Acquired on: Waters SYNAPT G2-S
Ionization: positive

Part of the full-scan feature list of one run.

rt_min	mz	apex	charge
4.47	173.133	2.7e2	-
4.47	150.914	1.9e2	-
4.52	137.060	1.3e3	-
4.52	233.153	1.2e3	-
4.52	167.917	7.1e2	-
4.52	144.992	6.2e2	-
4.52	250.900	5.4e2	-
4.52	313.103	3.4e2	-
4.52	166.959	2.4e2	-
4.52	435.127	2.3e2	-
4.60	235.132	1.2e3	-
4.60	229.122	1.1e3	-
4.60	136.931	8.5e2	-
4.60	217.123	5.4e2	-
4.60	397.146	4.8e2	-
4.60	189.127	4.4e2	-
4.60	257.081	2.5e2	-
4.66	257.156	1.5e3	-
4.66	291.120	1.3e3	-
4.66	253.195	1.2e3	-
4.66	317.210	9.2e2	-
4.66	183.117	6.1e2	-
4.66	161.060	5.8e2	-
4.66	205.123	5.5e2	-
4.66	473.198	3.6e2	-
4.66	165.070	3.4e2	-
4.66	171.116	3.2e2	-
4.66	179.107	2.7e2	-
4.72	356.243	1.6e3	-
4.72	126.972	1.3e3	-
4.72	151.923	9.7e2	-
4.72	282.222	3.6e2	-
4.72	153.065	2.5e2	-
4.80	289.146	1.3e3	-
4.80	125.986	1.3e3	-
4.80	163.076	1.1e3	-
4.80	486.232	1.1e3	-
4.80	158.961	9.8e2	-
4.80	159.957	7.5e2	-
4.80	229.084	4.6e2	-
4.80	130.008	3.5e2	-
4.80	138.964	2.6e2	-
4.80	357.841	2.5e2	-
4.85	209.939	7.0e2	-
4.93	413.141	1.4e3	-
4.93	207.112	2.9e2	-
4.93	309.083	2.2e2	-
4.99	305.186	1.5e3	1
4.99	385.146	1.4e3	-
4.99	245.895	7.9e2	-
4.99	163.112	5.7e2	-
4.99	184.885	5.0e2	-
4.99	117.960	4.5e2	-
4.99	203.069	4.4e2	-
4.99	269.911	4.3e2	-
4.99	427.158	3.6e2	-
4.99	214.919	3.5e2	-
4.99	261.132	3.0e2	-
4.99	371.204	2.7e2	-
4.99	236.169	2.7e2	-
4.99	182.964	1.6e2	-
5.07	117.935	9.9e2	-
5.07	370.221	7.9e2	-
5.07	207.065	4.1e2	-
5.07	185.116	2.7e2	-
5.07	135.045	2.1e2	-
5.07	275.091	2.1e2	-
5.12	236.939	1.1e3	-
5.12	208.944	9.1e2	-
5.12	305.100	4.1e2	-
5.12	213.923	3.5e2	-
5.12	245.083	3.3e2	-
5.12	158.003	3.0e2	-
5.12	235.097	2.8e2	-
5.12	279.865	2.2e2	-
5.12	277.110	1.9e2	-
5.12	271.165	1.9e2	-
5.18	253.196	1.5e3	-
5.18	218.928	9.6e2	-
5.18	318.226	8.4e2	-
5.18	179.064	3.3e2	-
5.18	108.962	2.9e2	-
5.18	116.951	2.6e2	-
5.26	308.183	1.9e3	-
5.26	190.933	1.9e3	-
5.26	429.174	1.3e3	-
5.26	268.910	1.2e3	-
5.26	125.096	1.0e3	-
5.26	297.167	9.6e2	-
5.26	158.962	8.4e2	-
5.26	130.966	8.1e2	-
5.26	277.142	7.4e2	-
5.26	223.907	6.4e2	-
5.26	286.920	4.0e2	-
5.26	130.008	2.8e2	-
5.26	174.129	2.0e2	-
5.32	223.095	1.6e3	-
5.32	239.058	9.3e2	-
5.32	245.077	6.9e2	-
5.32	209.928	5.1e2	-
